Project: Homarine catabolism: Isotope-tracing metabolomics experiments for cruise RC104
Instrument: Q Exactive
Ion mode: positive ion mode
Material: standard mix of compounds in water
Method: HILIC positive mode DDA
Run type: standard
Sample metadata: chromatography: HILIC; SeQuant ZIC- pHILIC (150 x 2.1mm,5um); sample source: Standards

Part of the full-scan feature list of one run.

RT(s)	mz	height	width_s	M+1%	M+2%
683	227.062	1.2e4	11	-	-
684	60.058	3.1e4	26	-	-
684	280.092	2.9e4	11	-	-
684	259.107	2.2e4	15	-	-
684	284.106	1.9e4	15	-	-
684	100.040	1.6e4	25	-	-
684	216.096	1.6e4	9	-	-
684	98.985	1.5e4	30	-	-
684	217.005	1.4e4	11	-	-
684	163.525	1.4e4	24	-	-
684	166.122	1.3e4	9	-	-
684	236.099	1.3e4	13	-	-
684	125.000	1.2e4	15	-	-
684	94.052	9.4e3	10	-	-
686	84.058	3.5e4	18	-	-
686	379.096	3.0e4	15	-	-
686	87.056	2.8e4	25	-	-
686	91.059	2.3e4	13	-	-
686	162.984	2.0e4	22	-	-
686	439.994	1.8e4	21	-	-
686	320.072	1.8e4	18	-	-
686	192.109	1.6e4	10	-	-
686	131.082	1.2e4	80	-	-
686	242.222	1.1e4	38	-	-
687	123.092	3.6e4	157	-	-
687	158.986	2.8e4	51	-	-
687	83.536	1.7e4	9	-	-
687	259.008	1.6e4	35	-	-
687	87.080	1.3e4	14	-	-
687	394.007	1.2e4	9	-	-
687	198.128	1.1e4	80	-	-
688	132.157	4.0e4	11	-	-
688	362.083	3.2e4	14	-	-
688	134.064	2.0e4	22	-	-
688	74.033	1.7e4	18	-	-
688	132.218	1.6e4	12	-	-
688	132.055	1.3e4	14	-	-
688	195.023	1.1e4	20	-	-
688	129.066	1.1e4	20	-	-
688	296.045	1.0e4	9	-	-
688	105.111	9.1e3	13	-	-
688	62.982	7.7e3	16	-	-
689	414.980	1.8e4	68	-	-
689	377.056	1.4e4	13	-	-
689	148.097	1.1e4	31	-	-
689	164.106	1.0e4	105	-	-
689	647.884	9.1e3	6	-	-
691	95.050	2.7e4	8	-	-
691	99.056	1.2e4	28	-	-
691	280.999	1.1e4	16	-	-
691	168.069	1.1e4	20	-	-
691	226.180	1.0e4	45	-	-
691	139.988	8.3e3	12	-	-
692	106.053	2.0e4	12	-	-
692	319.114	1.3e4	55	-	-
692	543.941	9.6e3	14	-	-
693	84.058	2.3e4	12	-	-
693	223.050	1.4e4	32	-	-
693	274.274	1.2e4	59	-	-
693	208.073	1.1e4	23	-	-
693	227.062	8.8e3	16	-	-
695	399.064	2.4e4	27	-	-
695	145.985	1.4e4	37	-	-
695	71.069	1.3e4	50	-	-
695	225.037	8.1e3	9	-	-
695	308.990	8.0e3	26	-	-
696	81.045	3.6e4	277	-	-
696	377.043	3.6e4	26	-	-
696	130.086	3.6e4	71	-	-
696	498.950	1.2e4	91	-	-
696	103.551	9.4e3	34	-	-
696	243.207	8.4e3	14	-	-
697	73.065	1.3e4	18	-	-
697	384.403	1.1e4	32	-	-
697	416.978	1.1e4	16	-	-
699	319.114	1.2e4	24	-	-
699	330.060	1.1e4	20	-	-
699	396.395	1.1e4	79	-	-
699	126.037	1.1e4	23	-	-
700	91.055	1.2e4	123	-	-
700	240.142	9.8e3	8	-	-
700	163.098	9.8e3	19	-	-
700	346.075	9.6e3	27	-	-
700	164.981	9.5e3	8	-	-
700	346.950	8.6e3	8	-	-
702	60.058	1.9e4	10	-	-
702	224.014	1.6e4	20	-	-
702	367.047	1.3e4	16	-	-
702	367.060	1.3e4	23	-	-
702	503.911	7.9e3	23	-	-
703	139.098	1.6e4	27	-	-
703	166.980	7.8e3	17	-	-
704	173.043	2.6e4	24	-	-
704	84.058	2.2e4	16	-	-
704	167.093	1.7e4	15	-	-
704	149.117	1.0e4	19	-	-
706	169.045	1.6e4	11	-	-
706	123.065	1.5e4	95	-	-
706	122.969	9.5e3	33	-	-
706	109.101	8.7e3	18	-	-
706	164.034	8.2e3	36	-	-
706	149.013	7.9e3	11	-	-
707	203.115	3.9e4	19	-	-
707	140.082	3.6e4	52	-	-
707	88.040	1.6e4	26	-	-
707	256.263	1.2e4	56	-	-
707	123.055	8.5e3	11	-	-
707	114.105	7.9e3	42	-	-
708	95.049	3.5e4	23	-	-
708	279.001	1.7e4	77	-	-
708	82.053	9.1e3	16	-	-
708	83.018	7.9e3	13	-	-
708	554.044	7.8e3	11	-	-
710	138.066	1.9e4	30	-	-
710	315.998	1.5e4	56	-	-
710	415.981	7.7e3	8	-	-
711	123.394	1.6e4	17	-	-
711	523.895	1.3e4	63	-	-
711	165.147	1.0e4	18	-	-
711	265.139	1.0e4	33	-	-
713	184.029	3.5e4	85	-	-
713	115.059	3.5e4	24	-	-
713	211.056	2.5e4	17	-	-
713	146.092	1.9e4	18	-	-
713	229.199	9.0e3	28	-	-
713	199.169	9.0e3	8	-	-
713	165.012	8.9e3	6	-	-
713	171.076	8.6e3	21	-	-
713	197.128	7.9e3	19	-	-
713	153.113	7.7e3	11	-	-
714	85.029	2.1e4	15	-	-
714	221.088	1.2e4	20	-	-
714	159.016	1.1e4	44	-	-
714	544.938	9.2e3	33	-	-
714	164.028	9.1e3	27	-	-
714	292.063	9.1e3	21	-	-
714	357.026	8.2e3	12	-	-
714	150.027	8.2e3	23	-	-
714	88.113	7.8e3	15	-	-
715	145.086	4.0e4	22	-	-
715	252.083	3.2e4	22	-	-
715	60.058	1.6e4	11	-	-
715	145.049	1.4e4	14	-	-
715	226.034	1.3e4	121	-	-
715	368.958	8.4e3	14	-	-
715	89.060	8.0e3	19	-	-
716	325.113	1.6e4	12	-	-
716	202.071	1.1e4	35	-	-
716	245.050	9.5e3	15	-	-
716	227.034	8.7e3	15	-	-
718	388.181	2.7e4	15	-	-
718	127.039	2.5e4	14	-	-
718	142.048	1.9e4	14	-	-
718	239.964	1.3e4	39	-	-
718	153.051	9.8e3	20	-	-
718	289.000	9.0e3	18	-	-
719	238.052	1.6e4	20	-	-
719	215.089	1.3e4	13	-	-
719	230.248	1.1e4	24	-	-
719	394.006	1.0e4	43	-	-
719	180.087	9.6e3	14	-	-
719	552.089	9.0e3	11	-	-
721	97.029	2.1e4	21	-	-
721	238.988	1.9e4	68	-	-
721	117.066	1.5e4	178	-	-
721	183.160	1.1e4	21	-	-
722	84.058	2.1e4	22	-	-
722	126.022	2.0e4	13	-	-
722	412.947	1.6e4	46	-	-
722	496.917	1.5e4	55	-	-
722	83.038	1.4e4	18	-	-
722	254.999	1.3e4	54	-	-
722	253.965	1.2e4	36	-	-
722	275.091	1.0e4	22	-	-
724	95.050	3.1e4	9	-	-
724	175.123	1.2e4	44	-	-
725	190.026	2.8e4	14	-	-
725	213.101	1.1e4	17	-	-
725	418.952	1.1e4	14	-	-
725	83.018	1.1e4	11	-	-
725	333.019	1.0e4	6	-	-
725	236.074	9.3e3	46	-	-
725	115.964	8.1e3	13	-	-
727	272.066	3.9e4	14	-	-
727	169.041	2.2e4	14	-	-
727	215.089	1.6e4	10	-	-
727	230.005	1.4e4	13	-	-
727	288.043	1.2e4	15	-	-
728	377.010	1.6e4	17	-	-
728	97.001	1.1e4	43	-	-
728	208.074	9.9e3	21	-	-
728	272.142	9.5e3	43	-	-
729	207.061	8.3e3	41	-	-
729	247.960	7.7e3	10	-	-
731	60.058	2.5e4	18	-	-
731	123.394	1.7e4	10	-	-
731	503.911	1.2e4	8	-	-
731	289.030	1.0e4	13	-	-
732	156.983	1.9e4	58	-	-
732	164.611	1.4e4	43	-	-
732	647.883	1.2e4	47	-	-
732	234.185	1.0e4	57	-	-
734	542.940	1.9e4	46	-	-
734	242.019	1.7e4	37	-	-
734	397.971	1.5e4	66	-	-
734	134.027	1.4e4	20	-	-
734	135.102	1.1e4	50	-	-
734	243.016	9.8e3	17	-	-
734	99.532	9.7e3	12	-	-
734	291.044	9.4e3	11	-	-
734	164.981	9.3e3	14	-	-
734	210.058	8.2e3	27	-	-
735	501.913	1.6e4	79	-	-
735	142.048	1.4e4	15	-	-
735	141.139	1.2e4	70	-	-
735	198.085	8.4e3	10	-	-
735	237.001	8.3e3	9	-	-
735	61.048	8.0e3	24	-	-
736	98.985	1.4e4	32	-	-
736	115.087	1.4e4	17	-	-
736	204.123	1.0e4	14	-	-
736	392.287	8.1e3	22	-	-
736	649.882	8.1e3	10	-	-
736	82.053	7.6e3	12	-	-
738	396.970	3.4e4	95	-	-
738	180.073	2.8e4	65	-	-
738	202.119	2.5e4	12	-	-
738	123.015	1.7e4	72	-	-
738	114.055	1.4e4	21	-	-
738	240.142	1.2e4	19	-	-
738	185.070	1.1e4	18	-	-
738	190.956	1.0e4	22	-	-
738	150.022	8.7e3	15	-	-
738	307.956	8.4e3	16	-	-
739	332.058	3.7e4	15	-	-
739	164.053	3.1e4	55	-	-
739	125.000	2.3e4	16	-	-
739	88.022	2.2e4	21	-	-
739	206.055	2.0e4	14	-	-
739	177.100	1.5e4	15	-	-
739	131.082	1.4e4	48	-	-
739	94.040	1.3e4	42	-	-
739	83.056	1.3e4	57	-	-
739	321.037	7.7e3	11	-	-
740	95.048	3.1e4	185	-	-
740	95.050	3.0e4	17	-	-
740	206.030	2.9e4	16	-	-
740	128.082	1.4e4	16	-	-
740	311.966	1.3e4	133	-	-
740	122.968	1.2e4	12	-	-
740	99.056	1.1e4	10	-	-
740	240.014	1.1e4	22	-	-
740	148.097	9.8e3	33	-	-
741	136.043	3.3e4	25	-	-
741	198.010	3.2e4	7	-	-
741	115.060	3.0e4	37	-	-
741	200.042	2.8e4	6	-	-
741	139.988	1.5e4	26	-	-
741	73.065	9.7e3	28	-	-
741	281.057	8.1e3	11	-	-
741	88.113	7.8e3	15	-	-
741	97.085	7.8e3	7	-	-
743	334.089	1.9e4	53	-	-
743	126.077	1.1e4	37	-	-
743	179.065	1.1e4	23	-	-
743	375.116	9.9e3	17	-	-
744	536.966	1.9e4	10	-	-
744	88.040	1.8e4	21	-	-
744	359.138	1.7e4	61	-	-
744	149.117	1.0e4	12	-	-
746	238.067	2.6e4	19	-	-
746	215.089	2.2e4	19	-	-
746	84.058	1.9e4	14	-	-
746	197.041	1.8e4	25	-	-
746	319.114	1.6e4	15	-	-
746	236.074	1.2e4	33	-	-
746	160.023	9.9e3	14	-	-
746	536.165	8.5e3	7	-	-
747	95.050	4.1e4	42	-	-
747	329.997	1.5e4	15	-	-
747	164.611	1.2e4	14	-	-
747	144.138	1.2e4	80	-	-
747	224.041	9.6e3	23	-	-
749	338.003	2.2e4	14	-	-
749	218.077	2.1e4	12	-	-
749	415.003	1.8e4	11	-	-
749	406.008	1.3e4	15	-	-
749	112.062	1.1e4	20	-	-
749	303.029	1.0e4	21	-	-
749	524.022	1.0e4	7	-	-
750	322.038	3.6e4	14	-	-
750	259.030	3.6e4	12	-	-
750	323.003	2.4e4	14	-	-
750	215.089	1.8e4	14	-	-
750	120.102	1.8e4	30	-	-
750	336.115	1.7e4	14	-	-
750	467.996	1.5e4	15	-	-
750	230.991	1.2e4	21	-	-
750	284.010	1.1e4	12	-	-
750	324.023	8.6e3	8	-	-
750	400.004	8.6e3	10	-	-
750	166.123	8.5e3	10	-	-
751	322.026	3.2e4	12	-	-
751	399.026	3.1e4	11	-	-
751	178.052	2.3e4	18	-	-
751	132.102	2.2e4	181	-	-
751	390.996	1.8e4	24	-	-
751	386.023	1.8e4	10	-	-
751	275.007	1.8e4	12	-	-
751	228.098	1.7e4	15	-	-
751	262.050	1.4e4	25	-	-
751	199.056	1.4e4	17	-	-
751	377.056	1.4e4	8	-	-
751	343.977	1.3e4	11	-	-
751	482.995	1.3e4	8	-	-
751	274.040	1.2e4	15	-	-
751	219.989	1.2e4	196	-	-
751	159.030	1.2e4	95	-	-
751	261.143	1.1e4	50	-	-
751	290.269	1.1e4	54	-	-
751	183.160	1.0e4	18	-	-
751	263.013	7.7e3	11	-	-
753	369.026	3.1e4	18	-	-
753	363.052	2.7e4	11	-	-
753	281.011	2.4e4	14	-	-
753	316.034	1.8e4	11	-	-
753	199.180	1.4e4	102	-	-
753	264.083	1.3e4	17	-	-
753	401.023	1.0e4	7	-	-
753	181.163	8.1e3	8	-	-
754	179.066	3.1e4	18	-	-
754	193.028	1.6e4	17	-	-
754	115.095	1.2e4	62	-	-
754	447.022	1.0e4	11	-	-
754	141.113	9.8e3	14	-	-
754	95.086	7.8e3	25	-	-
754	117.102	7.7e3	35	-	-
755	349.982	1.4e4	27	-	-
755	99.531	1.2e4	15	-	-
755	256.263	1.1e4	17	-	-
755	164.028	1.1e4	82	-	-
755	157.170	8.3e3	22	-	-
755	261.016	8.0e3	9	-	-
757	118.035	2.8e4	62	-	-
757	309.023	2.0e4	22	-	-
757	156.983	1.9e4	10	-	-
757	142.002	1.5e4	98	-	-
757	262.002	1.3e4	27	-	-
757	337.004	1.2e4	22	-	-
757	537.967	1.1e4	11	-	-
757	210.025	1.0e4	8	-	-
757	368.191	9.9e3	11	-	-
757	392.993	8.7e3	18	-	-
758	60.058	2.2e4	37	-	-
758	84.045	1.0e4	42	-	-
758	538.964	8.3e3	7	-	-
760	251.051	4.1e4	16	-	-
760	215.089	1.9e4	13	-	-
760	409.006	1.5e4	22	-	-
760	452.996	1.5e4	22	-	-
760	230.248	1.1e4	57	-	-
760	228.019	9.9e3	65	-	-
760	139.988	9.7e3	18	-	-
760	250.093	9.6e3	14	-	-
760	304.248	9.4e3	30	-	-
761	443.134	2.4e4	18	-	-
761	74.531	2.1e4	57	-	-
761	298.097	1.4e4	24	-	-
761	164.611	1.4e4	39	-	-
761	243.207	9.7e3	17	-	-
761	207.061	7.7e3	14	-	-
763	122.688	2.2e4	43	-	-
763	123.394	2.1e4	44	-	-
763	321.027	2.0e4	24	-	-
763	123.066	1.6e4	36	-	-
763	89.060	8.6e3	18	-	-
763	552.944	8.3e3	8	-	-
763	82.053	8.2e3	13	-	-
763	344.985	7.9e3	19	-	-
763	256.976	7.6e3	13	-	-
764	319.115	1.7e4	30	-	-
764	139.028	1.3e4	18	-	-
764	89.071	1.1e4	135	-	-
764	103.087	1.0e4	79	-	-
764	172.152	8.9e3	14	-	-
764	149.117	8.5e3	20	-	-
764	74.101	7.9e3	18	-	-
765	83.066	1.1e4	18	-	-
767	141.006	8.9e3	17	-	-
767	286.985	8.3e3	11	-	-
768	123.016	1.4e4	22	-	-
768	164.106	1.0e4	30	-	-
768	91.543	9.5e3	30	-	-
768	170.027	9.0e3	11	-	-
768	234.185	9.0e3	25	-	-
768	409.984	8.7e3	10	-	-
768	109.076	7.6e3	14	-	-
770	415.981	1.4e4	33	-	-
770	198.128	1.0e4	16	-	-
770	153.051	9.9e3	10	-	-
